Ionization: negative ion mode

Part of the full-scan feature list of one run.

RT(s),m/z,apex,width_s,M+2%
932,160.898,1.7e1,24,-
933,925.240,5.3e1,19,-
934,225.801,2.0e1,8,-
935,114.938,7.0e1,65,-
936,713.185,4.5e1,20,-
937,203.872,4.5e1,17,-
939,125.904,3.4e1,34,-
939,221.806,1.8e1,13,-
941,312.743,3.0e1,7,-
943,392.705,2.5e1,10,-
944,214.837,6.2e1,30,-
944,926.246,3.6e1,8,-
944,221.801,2.0e1,12,-
945,355.163,3.4e1,4,-
947,225.802,2.2e1,12,-
949,713.194,4.3e1,6,-
950,123.904,4.0e1,60,-
951,312.739,5.5e1,16,-
951,394.699,3.1e1,30,-
952,925.233,5.2e1,33,-
952,301.772,4.1e1,33,-
952,182.990,2.4e1,17,-
954,212.840,7.0e1,22,-
954,401.673,3.2e1,5,-
954,221.805,2.3e1,13,-
954,316.734,2.0e1,11,-
955,212.838,6.3e1,43,-
955,216.837,4.4e1,38,-
955,223.805,4.0e1,15,-
955,481.633,2.1e1,21,-
955,396.695,2.1e1,7,-
955,278.785,1.7e1,10,-
956,303.770,7.1e1,40,-
956,403.670,4.6e1,13,-
956,125.903,4.3e1,18,-
956,492.607,1.9e1,12,-
956,927.246,1.7e1,14,-
957,214.835,7.7e1,12,-
957,203.871,4.8e1,19,-
957,310.738,3.2e1,32,-
957,294.803,3.2e1,26,-
957,296.802,1.8e1,27,-
958,399.672,1.7e1,11,-
960,314.735,4.8e1,31,-
960,392.709,3.5e1,6,-
961,305.770,5.1e1,28,-
961,401.668,4.0e1,9,-
962,205.869,5.7e1,56,-
962,225.804,1.9e1,6,-
963,214.837,8.3e1,34,-
963,713.184,3.8e1,27,-
964,403.670,3.4e1,16,-
964,392.701,3.2e1,13,-
966,307.771,2.0e1,9,-
967,405.664,2.4e1,15,-
968,221.803,2.1e1,19,-
969,312.741,5.4e1,5,-
970,101.935,2.8e1,41,-
971,305.769,4.2e1,15,-
972,203.873,3.9e1,22,-
973,294.809,2.1e1,8,-
975,125.902,2.5e1,19,-
975,485.287,1.7e1,10,-
975,289.766,1.7e1,11,-
975,262.786,1.7e1,15,-
979,223.803,4.0e1,14,-
980,113.927,3.9e1,28,-
980,216.838,3.0e1,10,-
981,221.810,1.7e1,8,-
982,198.837,1.7e1,11,-
983,200.858,4.5e1,21,-
984,303.769,3.4e1,7,-
987,287.771,1.8e1,23,-
988,115.920,3.8e2,154,-
989,378.707,1.7e1,8,-
990,214.835,5.1e1,9,-
991,200.861,4.9e1,18,-
992,223.801,2.3e1,19,-
992,189.874,1.7e1,10,-
993,314.733,2.3e1,11,-
994,117.924,4.2e1,51,-
996,113.929,3.8e1,56,-
999,312.739,3.1e1,15,-
999,403.671,2.1e1,21,-
1002,303.772,2.2e1,5,-
1003,301.773,2.1e1,18,-
1004,199.853,2.6e1,7,-
1005,214.837,4.3e1,8,-
1005,216.839,2.1e1,16,-
1005,378.704,1.9e1,9,-
1007,198.838,1.7e1,11,-
1011,199.855,1.9e1,6,-
1014,101.935,2.5e1,30,-
1017,791.504,2.5e2,4,-
1018,314.736,2.5e1,14,-
1019,214.836,6.2e1,6,-
1019,205.869,4.3e1,8,-
1019,212.840,3.8e1,36,-
1019,114.938,3.1e1,33,-
1020,303.770,4.6e1,7,-
1020,401.676,3.2e1,4,-
1020,125.904,3.0e1,6,-
1021,132.929,1.7e1,7,-
1024,100.934,1.2e2,102,-
1024,200.859,5.8e1,7,-
1024,199.856,2.4e1,13,-
1027,189.868,1.7e1,9,-
1030,182.990,7.3e1,78,-
1034,262.788,2.2e1,22,-
1034,125.902,1.7e1,9,-
1035,212.836,2.5e1,6,-
1037,278.796,1.8e1,8,-
1038,112.986,2.2e2,93,-
1038,101.933,1.9e1,9,-
1039,214.840,4.6e1,16,-
1039,392.700,2.0e1,7,-
1039,294.801,1.9e1,8,-
1040,303.769,3.1e1,8,-
1041,401.673,1.9e1,14,-
1042,212.840,3.0e1,18,-
1042,293.181,1.9e1,14,-
1043,212.842,2.5e1,11,-
1043,293.186,1.8e1,21,-
1044,301.780,1.7e1,10,-
1049,339.756,2.0e1,8,-
1053,314.737,2.1e1,15,-
1054,312.740,2.6e1,24,-
1054,401.667,2.2e1,12,-
1058,212.836,3.9e1,13,-
1058,117.923,2.5e1,9,-
1058,310.796,2.3e1,6,-
1059,303.774,4.2e1,8,-
1060,310.805,2.5e1,8,-
1061,305.770,3.0e1,7,-
1062,214.837,5.3e1,15,-
1062,392.704,2.3e1,5,-
1063,294.805,6.0e1,8,-
1064,292.806,4.4e1,10,-
1065,296.803,2.8e1,9,-
1065,207.869,2.8e1,5,-
1066,205.870,9.8e1,9,-
1066,144.923,2.0e1,16,-
1069,457.792,9.3e1,4,-
1070,401.816,3.3e1,7,-
1071,186.937,3.7e1,6,-
1072,421.791,4.1e1,11,-
1073,789.549,2.0e1,9,-
1074,642.646,5.0e1,10,-
1074,757.577,4.1e1,8,-
1075,644.640,3.9e1,7,-
1076,352.858,2.4e2,11,-
1076,307.859,1.5e2,10,-
1076,217.862,7.4e1,11,-
1076,262.860,7.0e1,8,-
1076,537.715,6.4e1,13,-
1076,496.721,3.9e1,14,-
1076,350.857,3.4e1,9,-
1076,693.578,2.5e1,6,-
1076,531.706,2.5e1,9,-
1076,875.482,1.8e1,6,-
1077,146.940,1.6e2,15,-
1077,190.931,1.5e2,13,-
1077,541.715,7.2e1,9,-
1077,218.869,5.4e1,6,-
1077,103.922,4.9e1,12,-
1077,263.868,4.7e1,12,-
1077,759.568,4.6e1,8,-
1077,340.858,3.4e1,15,-
1077,350.865,3.4e1,13,-
1077,790.552,3.0e1,10,-
1077,729.548,2.9e1,7,-
1077,459.767,2.7e1,7,-
1077,408.800,2.5e1,8,-
1077,305.861,2.4e1,4,-
1078,102.950,1.1e2,16,-
1078,469.786,7.9e1,13,-
1078,336.863,7.3e1,15,-
1078,615.709,6.7e1,10,-
1078,391.792,5.3e1,10,-
1078,761.580,5.0e1,9,-
1078,574.706,3.8e1,11,-
1078,500.784,3.6e1,8,-
1078,872.472,2.2e1,7,-
1080,543.704,4.1e1,6,-
1080,712.578,3.9e1,6,-
1080,576.682,2.9e1,9,-
1081,644.625,4.2e1,11,-
1081,353.864,3.6e1,8,-
1081,645.596,2.3e1,13,-
1082,423.749,3.1e1,8,-
1082,713.566,3.0e1,14,-
1082,562.640,2.5e1,9,-
1083,422.753,6.4e1,11,-
1083,235.931,3.5e1,16,-
1083,144.899,3.1e1,19,-
1083,725.563,2.3e1,7,-
1083,711.560,1.7e1,9,-
1084,450.710,3.5e1,9,-
1084,677.579,3.3e1,8,-
1084,146.903,3.3e1,15,-
